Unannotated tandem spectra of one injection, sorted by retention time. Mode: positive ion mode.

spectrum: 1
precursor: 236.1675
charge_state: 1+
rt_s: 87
x: [104.059, 159.037, 171.154, 179.109, 218.219]
intensity: [999, 108, 141, 21, 233]

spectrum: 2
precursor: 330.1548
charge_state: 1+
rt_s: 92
x: [73.013, 145.095, 146.036, 169.198, 186.057, 207.180, 208.094, 215.950, 219.268, 240.063, 241.105, 245.009, 247.868, 254.043, 256.179, 258.085, 270.152, 271.044, 272.131, 286.030, 287.125, 288.305, 288.939, 294.065, 295.101, 295.801, 309.268, 313.264]
intensity: [97, 168, 80, 97, 999, 269, 64, 70, 81, 65, 135, 203, 107, 65, 133, 141, 179, 140, 363, 164, 137, 97, 113, 237, 315, 67, 95, 470]

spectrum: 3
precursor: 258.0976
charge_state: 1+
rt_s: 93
x: [82.904, 110.100, 113.027, 149.188, 149.938, 159.062, 173.203, 174.084, 175.969, 179.168, 183.193, 186.115, 198.051, 199.209, 200.064, 201.167, 214.096, 216.082, 217.131, 218.091, 219.982, 222.024, 232.090, 240.204, 241.129, 241.763]
intensity: [249, 68, 213, 263, 71, 128, 283, 183, 208, 186, 382, 77, 219, 328, 718, 366, 273, 385, 374, 181, 381, 414, 130, 999, 740, 269]

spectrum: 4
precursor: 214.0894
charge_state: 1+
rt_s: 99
x: [114.053, 127.131, 138.169, 141.188, 142.147, 158.134, 161.179, 164.168, 168.993, 169.965, 172.102, 173.023, 178.105, 179.221, 196.090]
intensity: [157, 216, 87, 201, 514, 327, 253, 527, 125, 498, 112, 297, 265, 723, 999]

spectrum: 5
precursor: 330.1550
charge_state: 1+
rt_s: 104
x: [121.039, 145.154, 169.143, 181.059, 186.134, 206.051, 207.213, 211.143, 232.189, 235.283, 245.006, 249.199, 252.274, 254.078, 255.015, 256.272, 258.156, 268.805, 270.338, 272.249, 273.132, 286.218, 287.993, 292.139, 293.890, 311.263, 312.118, 313.091]
intensity: [87, 368, 77, 78, 999, 67, 315, 258, 126, 66, 434, 106, 86, 83, 64, 318, 183, 102, 574, 204, 113, 93, 229, 146, 278, 159, 463, 315]

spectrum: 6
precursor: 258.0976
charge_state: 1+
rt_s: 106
x: [88.896, 123.151, 126.994, 140.130, 141.178, 151.104, 158.119, 168.117, 178.039, 186.173, 190.178, 197.052, 197.989, 199.064, 200.081, 201.190, 203.117, 210.082, 212.018, 216.875, 220.138, 223.101, 226.195, 228.278, 230.118, 240.139, 241.097, 242.048]
intensity: [37, 63, 77, 25, 143, 39, 50, 196, 128, 172, 159, 99, 80, 157, 183, 146, 102, 47, 109, 137, 60, 72, 66, 137, 95, 889, 999, 98]

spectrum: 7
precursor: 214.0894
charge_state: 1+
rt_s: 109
x: [81.093, 111.097, 128.173, 140.185, 151.035, 158.033, 168.208, 171.197, 171.998, 178.231, 178.927, 186.193, 191.028, 195.251, 196.148, 197.226, 203.103]
intensity: [200, 100, 54, 72, 110, 60, 83, 144, 258, 251, 115, 108, 209, 147, 999, 559, 212]

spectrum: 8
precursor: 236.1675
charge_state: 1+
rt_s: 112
x: [104.055, 159.097, 171.091, 178.131, 218.096]
intensity: [999, 60, 127, 26, 130]

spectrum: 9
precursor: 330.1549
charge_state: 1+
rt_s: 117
x: [108.033, 128.871, 145.090, 185.128, 186.057, 191.032, 198.002, 207.161, 220.277, 230.142, 237.250, 238.099, 244.906, 253.944, 256.218, 258.084, 263.938, 266.107, 270.061, 270.816, 272.161, 274.095, 288.969, 294.179, 295.017, 299.819, 312.224, 313.257]
intensity: [68, 131, 273, 103, 999, 68, 89, 251, 63, 149, 68, 96, 251, 111, 168, 220, 63, 86, 242, 325, 478, 81, 176, 98, 121, 73, 684, 565]

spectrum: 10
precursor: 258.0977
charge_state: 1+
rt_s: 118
x: [90.077, 112.075, 114.115, 159.099, 165.167, 169.148, 177.161, 197.838, 198.849, 199.976, 212.061, 213.217, 216.248, 217.006, 219.975, 228.123, 231.126, 234.273, 234.943, 240.056, 241.098]
intensity: [51, 76, 70, 33, 59, 87, 30, 67, 303, 75, 115, 97, 109, 110, 85, 90, 104, 49, 28, 999, 908]

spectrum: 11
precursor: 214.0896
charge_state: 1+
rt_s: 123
x: [58.039, 81.008, 141.071, 143.130, 153.924, 154.853, 157.189, 158.154, 169.066, 172.102, 172.959, 178.112, 186.025, 196.170]
intensity: [40, 56, 28, 41, 251, 61, 78, 307, 48, 119, 42, 26, 114, 999]

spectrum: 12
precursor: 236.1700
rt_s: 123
x: [104.070, 115.094, 117.073, 135.084, 143.089, 159.084, 171.120, 218.157, 236.168]
intensity: [948, 38, 27, 21, 27, 45, 311, 29, 999]

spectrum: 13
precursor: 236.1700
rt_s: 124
x: [104.066, 159.150, 171.157, 201.064, 218.208, 219.154]
intensity: [999, 132, 143, 25, 188, 33]

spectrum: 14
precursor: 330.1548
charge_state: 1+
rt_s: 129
x: [73.084, 142.088, 145.067, 171.167, 184.095, 186.084, 187.059, 207.085, 233.192, 237.284, 241.061, 251.085, 251.949, 253.813, 256.251, 258.270, 267.132, 269.097, 270.129, 271.061, 284.195, 285.348, 298.312, 299.222, 312.103, 313.096, 321.196, 322.077]
intensity: [57, 67, 180, 69, 74, 999, 161, 174, 83, 127, 57, 87, 61, 186, 336, 248, 129, 145, 290, 95, 55, 83, 123, 70, 662, 669, 332, 122]

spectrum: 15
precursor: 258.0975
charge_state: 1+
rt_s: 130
x: [90.012, 95.115, 160.127, 165.109, 177.999, 183.183, 184.120, 196.098, 197.191, 198.076, 198.978, 202.093, 212.267, 217.071, 223.090, 230.209, 239.235, 240.251, 241.143, 241.874]
intensity: [45, 95, 52, 62, 140, 46, 29, 80, 75, 259, 262, 20, 172, 198, 32, 30, 23, 791, 999, 37]

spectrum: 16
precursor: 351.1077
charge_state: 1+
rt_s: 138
x: [134.128, 164.131, 171.086, 191.206, 192.095, 193.045, 208.153, 209.077, 210.129, 211.154, 218.159, 219.018, 231.264, 236.988, 249.185, 253.200, 257.219, 293.050, 302.366, 308.256, 309.121, 315.173, 319.189, 323.268, 331.331, 332.378, 333.374, 342.971]
intensity: [30, 41, 443, 91, 57, 76, 36, 41, 999, 486, 381, 68, 58, 50, 40, 41, 42, 455, 54, 38, 47, 33, 67, 96, 274, 843, 231, 56]

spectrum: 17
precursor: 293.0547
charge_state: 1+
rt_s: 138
x: [197.062, 215.030, 242.989, 260.983, 274.993]
intensity: [391, 999, 132, 960, 555]

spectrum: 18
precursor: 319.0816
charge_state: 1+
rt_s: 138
x: [98.915, 110.065, 163.117, 166.920, 260.911, 267.933, 272.173, 315.806]
intensity: [144, 999, 310, 129, 131, 132, 243, 137]

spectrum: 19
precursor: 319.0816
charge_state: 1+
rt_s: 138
x: [134.108, 155.046, 163.122, 164.111, 171.998, 178.138, 193.133, 199.182, 200.184, 219.215, 236.772, 243.184, 255.200, 256.973, 261.039, 265.702, 271.248, 272.172, 273.225, 274.880, 276.183, 277.186, 291.227, 299.169, 300.142, 301.267, 302.053, 310.380]
intensity: [136, 129, 265, 133, 102, 117, 177, 345, 102, 109, 121, 213, 98, 142, 153, 582, 766, 820, 521, 177, 341, 97, 147, 525, 934, 999, 395, 97]

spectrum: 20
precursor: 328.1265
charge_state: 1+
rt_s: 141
x: [89.091, 90.125, 114.139, 133.146, 134.165, 152.151, 177.160, 178.174, 195.236, 196.144, 209.115, 210.080, 221.179, 222.123, 239.298, 240.195, 246.123, 261.103, 265.124, 266.223, 268.210, 283.196, 284.233, 293.132, 296.115, 310.179, 311.130, 319.385]
intensity: [230, 83, 377, 752, 418, 79, 202, 287, 60, 39, 37, 59, 75, 233, 127, 116, 34, 57, 63, 62, 45, 230, 191, 359, 120, 439, 999, 150]

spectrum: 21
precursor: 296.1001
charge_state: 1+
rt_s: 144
x: [89.054, 114.102, 133.035, 150.085, 177.222, 191.188, 192.095, 199.254, 200.109, 212.062, 218.065, 221.231, 236.150, 237.144, 238.174, 243.148, 243.781, 246.158, 250.116, 251.203, 252.055, 260.301, 261.266, 264.102, 274.230, 277.335, 278.156, 279.070]
intensity: [54, 166, 93, 530, 69, 47, 20, 215, 23, 34, 65, 200, 40, 27, 39, 117, 48, 24, 51, 37, 29, 21, 28, 235, 49, 33, 393, 999]

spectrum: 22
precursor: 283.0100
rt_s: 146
x: [89.054, 133.021, 150.073, 151.122, 177.063, 195.057, 221.071, 223.155, 239.099, 251.100, 265.087, 266.027]
intensity: [595, 927, 151, 122, 999, 185, 140, 60, 143, 40, 223, 117]

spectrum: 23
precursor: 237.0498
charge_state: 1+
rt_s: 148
x: [105.074, 118.980, 141.105, 163.210, 201.189, 205.068, 207.197, 208.111, 219.112, 220.123]
intensity: [38, 225, 27, 50, 20, 999, 22, 27, 49, 25]

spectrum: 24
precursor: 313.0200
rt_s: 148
x: [137.087, 154.985, 180.030, 181.004, 183.238, 195.225, 197.190, 198.131, 200.154, 213.209, 224.985, 227.031, 231.120, 234.872, 237.125, 238.062, 252.133, 253.167, 255.115, 257.313, 269.163, 270.104, 277.109, 280.120, 281.187, 293.950, 295.133, 295.894]
intensity: [80, 75, 86, 300, 134, 253, 179, 231, 298, 68, 91, 83, 274, 92, 608, 999, 357, 615, 208, 69, 347, 194, 127, 255, 589, 274, 392, 108]

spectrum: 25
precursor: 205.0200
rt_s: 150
x: [121.107, 130.972, 141.129, 143.873, 145.072, 149.083, 159.166, 167.034, 172.047, 173.083, 187.208, 188.026, 190.212]
intensity: [34, 116, 46, 26, 57, 226, 30, 54, 999, 124, 58, 102, 34]

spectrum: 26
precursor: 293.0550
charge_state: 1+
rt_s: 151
x: [129.010, 158.079, 197.074, 211.016, 215.092, 243.013, 261.011, 275.011]
intensity: [139, 23, 417, 47, 977, 124, 999, 612]

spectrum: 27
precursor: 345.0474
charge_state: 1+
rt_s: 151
x: [104.992, 118.987, 127.016, 148.997, 180.979, 181.010, 189.029, 219.039, 227.068, 249.050, 262.982, 267.061, 302.024, 313.021, 345.048]
intensity: [117, 9, 30, 50, 9, 9, 12, 47, 45, 64, 80, 15, 9, 126, 999]

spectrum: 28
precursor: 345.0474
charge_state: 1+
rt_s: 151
x: [138.080, 181.051, 198.041, 199.041, 224.966, 243.207, 249.028, 262.946, 269.237, 284.946, 302.019, 312.114, 313.013, 327.214, 328.240]
intensity: [38, 124, 99, 32, 23, 30, 26, 999, 27, 92, 85, 32, 411, 313, 458]

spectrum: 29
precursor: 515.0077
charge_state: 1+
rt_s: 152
x: [104.992, 186.995, 268.998]
intensity: [328, 999, 472]

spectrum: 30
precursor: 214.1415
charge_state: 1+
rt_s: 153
x: [84.098, 88.119, 113.054, 126.112, 150.084, 152.141, 153.066, 155.170, 159.068, 163.015, 168.128, 170.184, 179.203, 182.213, 185.185, 186.157, 195.229, 196.172, 197.193]
intensity: [55, 37, 72, 50, 999, 81, 250, 27, 62, 37, 93, 33, 25, 42, 128, 114, 141, 323, 167]

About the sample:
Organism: Homo sapiens
Mass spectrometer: LTQ Velos ETD
Method: LC-MS/MS lipidomics, positive mode
Material: cerebrospinal fluid
Clinical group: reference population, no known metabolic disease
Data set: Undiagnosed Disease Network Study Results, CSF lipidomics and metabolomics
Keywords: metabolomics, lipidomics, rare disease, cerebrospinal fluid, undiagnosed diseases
